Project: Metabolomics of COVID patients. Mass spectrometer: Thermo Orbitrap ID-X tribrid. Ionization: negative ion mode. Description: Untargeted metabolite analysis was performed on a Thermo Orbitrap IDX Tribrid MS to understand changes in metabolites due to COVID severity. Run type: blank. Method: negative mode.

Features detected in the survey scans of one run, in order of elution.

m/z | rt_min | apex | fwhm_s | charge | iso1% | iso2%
178.8611 | 14.53 | 3.0e4 | 6 | - | - | -
338.9327 | 14.53 | 2.1e4 | 3 | - | - | -
128.9568 | 14.53 | 2.1e4 | 6 | - | - | -
619.2762 | 14.53 | 1.9e4 | 3 | - | - | -
510.2422 | 14.53 | 1.6e4 | 4 | - | - | -
144.9886 | 14.53 | 1.4e4 | 10 | - | - | -
473.9426 | 14.53 | 1.4e4 | 7 | - | - | -
148.9492 | 14.54 | 2.4e5 | 15 | - | - | -
272.8927 | 14.54 | 1.6e5 | 15 | - | - | -
192.9890 | 14.54 | 1.1e5 | 4 | - | - | -
206.9681 | 14.54 | 6.8e4 | 4 | - | - | -
99.9252 | 14.54 | 4.0e4 | 4 | - | - | -
270.9468 | 14.54 | 3.8e4 | 4 | - | - | -
242.9523 | 14.54 | 3.5e4 | 4 | - | - | -
309.0945 | 14.54 | 3.3e4 | 6 | - | - | -
258.9813 | 14.54 | 3.2e4 | 4 | - | - | -
254.6172 | 14.54 | 2.2e4 | 5 | - | - | -
130.9435 | 14.54 | 2.0e4 | 6 | - | - | -
383.1450 | 14.54 | 1.8e4 | 6 | - | - | -
130.9441 | 14.54 | 1.7e4 | 4 | - | - | -
160.9434 | 14.54 | 1.6e4 | 4 | - | - | -
208.9783 | 14.54 | 1.5e4 | 6 | - | - | -
386.8867 | 14.54 | 1.5e4 | 3 | - | - | -
270.9648 | 14.54 | 1.4e4 | 4 | - | - | -
400.9016 | 14.54 | 1.4e4 | 3 | - | - | -
166.9905 | 14.55 | 3.6e5 | 4 | - | - | -
244.9660 | 14.55 | 2.7e5 | 4 | - | - | -
68.9943 | 14.55 | 2.6e5 | 22 | - | - | -
218.9674 | 14.55 | 2.3e5 | 4 | - | - | -
172.9629 | 14.55 | 1.4e5 | 4 | - | - | -
136.9806 | 14.55 | 1.1e5 | 6 | - | - | -
198.9616 | 14.55 | 6.8e4 | 5 | - | - | -
164.9236 | 14.55 | 5.3e4 | 17 | - | - | -
346.9854 | 14.55 | 4.9e4 | 5 | - | - | -
206.9479 | 14.55 | 3.9e4 | 4 | - | - | -
232.9465 | 14.55 | 3.7e4 | 5 | - | - | -
268.8624 | 14.55 | 3.3e4 | 8 | - | - | -
232.9827 | 14.55 | 3.1e4 | 4 | - | - | -
282.9301 | 14.55 | 2.6e4 | 5 | - | - | -
254.9352 | 14.55 | 1.9e4 | 2 | - | - | -
248.8811 | 14.55 | 1.8e4 | 15 | - | - | -
246.9624 | 14.55 | 1.4e4 | 4 | - | - | -
140.9919 | 14.56 | 1.4e5 | 5 | - | - | -
256.9315 | 14.56 | 8.7e4 | 5 | - | - | -
170.9674 | 14.56 | 4.6e4 | 5 | - | - | -
196.9811 | 14.56 | 3.2e4 | 5 | - | - | -
263.6223 | 14.56 | 2.3e4 | 5 | - | - | -
97.0031 | 14.56 | 2.0e4 | 4 | - | - | -
123.0017 | 14.56 | 1.8e4 | 4 | - | - | -
125.0173 | 14.56 | 1.6e4 | 5 | - | - | -
110.9821 | 14.56 | 1.9e5 | 7 | - | - | -
178.9738 | 14.56 | 7.1e4 | 7 | - | - | -
216.9718 | 14.56 | 3.1e4 | 5 | - | - | -
324.9173 | 14.56 | 2.8e4 | 5 | - | - | -
268.9512 | 14.56 | 2.8e4 | 4 | - | - | -
136.8599 | 14.56 | 2.8e4 | 3 | - | - | -
362.9057 | 14.56 | 2.3e4 | 4 | - | - | -
378.2332 | 14.56 | 2.1e4 | 6 | - | - | -
138.9962 | 14.56 | 2.1e4 | 5 | - | - | -
196.9260 | 14.56 | 2.1e4 | 4 | - | - | -
284.9302 | 14.56 | 2.1e4 | 5 | - | - | -
356.8886 | 14.56 | 2.0e4 | 5 | - | - | -
174.9709 | 14.56 | 1.5e4 | 4 | - | - | -
150.9767 | 14.56 | 1.5e4 | 4 | - | - | -
353.0029 | 14.56 | 1.4e4 | 6 | - | - | -
160.9557 | 14.56 | 1.4e4 | 4 | - | - | -
152.9752 | 14.57 | 7.1e5 | 7 | 1 | 2 | 5
112.9976 | 14.57 | 5.8e5 | 6 | - | - | -
204.9521 | 14.57 | 5.1e5 | 5 | - | - | -
230.9507 | 14.57 | 4.4e5 | 6 | 1 | 2 | -
184.9462 | 14.57 | 2.0e5 | 5 | - | - | -
190.9456 | 14.57 | 1.4e5 | 4 | - | - | -
216.9443 | 14.57 | 7.0e4 | 5 | - | - | -
202.9653 | 14.57 | 4.0e4 | 4 | - | - | -
182.9105 | 14.57 | 4.0e4 | 7 | - | - | -
178.9534 | 14.57 | 3.7e4 | 5 | - | - | -
226.8993 | 14.57 | 2.5e4 | 7 | - | - | -
240.9149 | 14.57 | 2.5e4 | 5 | - | - | -
214.9487 | 14.57 | 2.5e4 | 6 | - | - | -
288.9026 | 14.57 | 2.4e4 | 5 | - | - | -
228.9372 | 14.57 | 2.2e4 | 4 | - | - | -
200.9935 | 14.57 | 2.2e4 | 19 | - | - | -
254.9359 | 14.57 | 2.1e4 | 5 | - | - | -
336.9072 | 14.57 | 2.0e4 | 4 | - | - | -
240.9055 | 14.57 | 2.0e4 | 10 | - | - | -
228.9639 | 14.57 | 1.8e4 | 4 | - | - | -
164.9005 | 14.57 | 1.8e4 | 7 | - | - | -
425.9668 | 14.57 | 1.8e4 | 4 | - | - | -
82.9877 | 14.58 | 1.1e5 | 5 | - | - | -
188.9499 | 14.58 | 7.0e4 | 6 | - | - | -
99.9253 | 14.58 | 3.5e4 | 3 | - | - | -
170.9825 | 14.58 | 2.7e4 | 5 | - | - | -
222.9566 | 14.58 | 2.6e4 | 13 | - | - | -
258.9314 | 14.58 | 2.3e4 | 4 | - | - | -
331.9875 | 14.58 | 1.9e4 | 6 | - | - | -
256.9494 | 14.58 | 1.9e4 | 5 | - | - | -
205.9516 | 14.58 | 1.8e4 | 5 | - | - | -
280.9321 | 14.58 | 1.7e4 | 5 | - | - | -
266.9133 | 14.58 | 1.4e4 | 6 | - | - | -
136.8915 | 14.58 | 1.4e4 | 12 | - | - | -
158.9476 | 14.58 | 2.6e5 | 5 | - | - | -
194.9624 | 14.58 | 3.7e4 | 6 | - | - | -
241.9942 | 14.58 | 2.6e4 | 7 | - | - | -
162.9513 | 14.58 | 2.0e4 | 4 | - | - | -
272.9381 | 14.58 | 1.8e4 | 5 | - | - | -
274.9039 | 14.58 | 1.6e4 | 5 | - | - | -
124.9781 | 14.58 | 1.5e4 | 5 | - | - | -
128.9722 | 14.59 | 5.6e5 | 8 | - | - | -
126.9766 | 14.59 | 5.3e5 | 7 | - | - | -
98.9823 | 14.59 | 3.0e5 | 9 | - | - | -
84.9833 | 14.59 | 1.7e5 | 7 | - | - | -
180.8953 | 14.59 | 1.1e5 | 11 | - | - | -
285.9831 | 14.59 | 8.8e4 | 7 | - | - | -
111.0021 | 14.59 | 7.9e4 | 5 | - | - | -
156.9520 | 14.59 | 4.3e4 | 6 | - | - | -
202.9565 | 14.59 | 4.2e4 | 5 | - | - | -
108.9864 | 14.59 | 4.1e4 | 6 | - | - | -
124.9809 | 14.59 | 3.1e4 | 6 | - | - | -
266.9256 | 14.59 | 2.3e4 | 4 | - | - | -
220.9610 | 14.59 | 2.3e4 | 9 | - | - | -
231.9503 | 14.59 | 2.1e4 | 6 | - | - | -
256.9359 | 14.59 | 1.6e4 | 5 | - | - | -
102.9735 | 14.60 | 1.1e5 | 13 | - | - | -
136.8601 | 14.60 | 8.0e4 | 5 | - | - | -
98.9048 | 14.60 | 5.8e4 | 4 | - | - | -
257.9167 | 14.60 | 5.8e4 | 8 | - | - | -
96.9867 | 14.60 | 4.9e4 | 15 | - | - | -
100.9029 | 14.60 | 2.5e4 | 4 | - | - | -
370.0004 | 14.60 | 1.8e4 | 3 | - | - | -
154.9203 | 14.60 | 1.6e4 | 8 | - | - | -
240.9270 | 14.60 | 1.6e4 | 5 | - | - | -
180.9221 | 14.60 | 1.5e4 | 12 | - | - | -
198.8277 | 14.60 | 1.5e4 | 5 | - | - | -
109.0064 | 14.60 | 1.4e4 | 10 | - | - | -
132.8650 | 14.61 | 3.6e5 | 5 | - | - | -
134.8622 | 14.61 | 1.8e5 | 5 | - | - | -
152.9221 | 14.61 | 3.9e4 | 12 | - | - | -
108.9333 | 14.61 | 2.3e4 | 11 | - | - | -
167.9936 | 14.61 | 2.2e4 | 7 | - | - | -
325.9026 | 14.61 | 2.1e4 | 6 | - | - | -
138.8571 | 14.61 | 1.6e4 | 4 | - | - | -
163.9742 | 14.61 | 1.5e4 | 7 | - | - | -
142.8935 | 14.61 | 1.4e4 | 5 | - | - | -
130.9416 | 14.62 | 5.4e5 | 4 | - | - | -
213.9104 | 14.62 | 6.4e4 | 10 | - | - | -
283.9154 | 14.62 | 2.9e4 | 9 | - | - | -
167.9245 | 14.62 | 2.2e4 | 9 | - | - | -
168.8325 | 14.62 | 2.1e4 | 8 | - | - | -
206.8199 | 14.62 | 1.4e4 | 9 | - | - | -
211.9134 | 14.63 | 2.1e5 | 9 | - | - | -
201.8848 | 14.63 | 5.1e4 | 4 | - | - | -
203.8817 | 14.63 | 3.3e4 | 5 | - | - | -
110.9735 | 14.63 | 3.3e4 | 10 | - | - | -
206.8937 | 14.63 | 3.1e4 | 12 | - | - | -
197.9244 | 14.63 | 2.9e4 | 11 | - | - | -
172.8264 | 14.63 | 1.8e4 | 8 | - | - | -
255.9212 | 14.63 | 1.5e4 | 7 | - | - | -
193.9476 | 14.64 | 6.4e4 | 13 | - | - | -
271.9232 | 14.64 | 2.5e4 | 12 | - | - | -
131.9486 | 14.64 | 2.0e4 | 13 | - | - | -
223.9461 | 14.64 | 1.6e4 | 13 | - | - | -
324.8879 | 14.64 | 1.5e4 | 6 | - | - | -
338.8667 | 14.64 | 1.0e5 | 15 | - | - | -
243.9013 | 14.64 | 2.2e4 | 14 | - | - | -
247.8662 | 14.64 | 2.0e4 | 8 | - | - | -
261.9335 | 14.64 | 2.0e4 | 11 | - | - | -
301.8711 | 14.64 | 2.0e4 | 17 | - | - | -
370.0000 | 14.64 | 2.0e4 | 4 | - | - | -
149.9587 | 14.64 | 1.3e4 | 10 | - | - | -
177.9531 | 14.65 | 1.1e5 | 15 | - | - | -
271.8957 | 14.65 | 7.8e4 | 16 | - | - | -
219.9466 | 14.65 | 6.8e4 | 16 | - | - | -
406.8530 | 14.65 | 3.3e4 | 18 | - | - | -
297.8202 | 14.65 | 2.4e4 | 12 | - | - | -
337.8861 | 14.65 | 1.9e4 | 14 | - | - | -
146.9201 | 14.66 | 5.5e4 | 9 | - | - | -
365.8807 | 14.66 | 2.5e4 | 15 | - | - | -
289.9279 | 14.67 | 3.5e4 | 14 | - | - | -
212.9061 | 14.67 | 1.9e4 | 12 | - | - | -
114.9317 | 14.67 | 1.6e5 | 17 | - | - | -
195.9432 | 14.67 | 4.5e4 | 17 | - | - | -
199.8466 | 14.67 | 1.6e4 | 16 | - | - | -
216.8488 | 14.67 | 1.6e4 | 9 | - | - | -
112.9850 | 14.68 | 4.1e4 | 6 | - | - | -
200.8544 | 14.68 | 1.9e4 | 16 | - | - | -
339.8816 | 14.69 | 3.5e4 | 14 | - | - | -
370.0004 | 14.71 | 1.9e4 | 3 | 1 | 37 | -
136.8600 | 14.71 | 3.0e4 | 4 | - | - | -
269.9001 | 14.72 | 4.0e4 | 17 | - | - | -
136.8601 | 14.73 | 2.5e4 | 5 | - | - | -
370.0002 | 14.74 | 1.9e4 | 2 | - | - | -
128.9645 | 14.77 | 1.5e4 | 20 | - | - | -
207.9266 | 14.77 | 6.8e5 | 8 | - | - | -
146.9201 | 14.80 | 4.2e4 | 5 | - | - | -
158.8896 | 14.80 | 2.2e4 | 10 | - | - | -
89.0226 | 14.81 | 5.4e5 | 9 | - | - | -
353.8482 | 14.83 | 2.2e4 | 10 | - | - | -
100.9330 | 14.84 | 2.2e4 | 9 | - | - | -
99.9251 | 14.84 | 2.1e4 | 7 | - | - | -
235.9237 | 14.86 | 1.9e4 | 6 | - | - | -
136.8600 | 14.86 | 1.7e4 | 3 | - | - | -
146.9201 | 14.88 | 4.8e4 | 6 | - | - | -
89.0225 | 14.89 | 6.4e5 | 5 | - | - | -
100.9315 | 14.92 | 6.6e5 | 2 | - | - | -
112.9850 | 14.92 | 2.5e4 | 8 | - | - | -
136.8600 | 14.92 | 1.8e4 | 3 | - | - | -
116.9279 | 14.92 | 4.7e4 | 4 | - | - | -
89.0238 | 14.92 | 1.9e4 | 3 | - | - | -
89.0226 | 14.98 | 6.5e5 | 2 | - | - | -
78.9574 | 14.98 | 7.5e4 | 18 | - | - | -
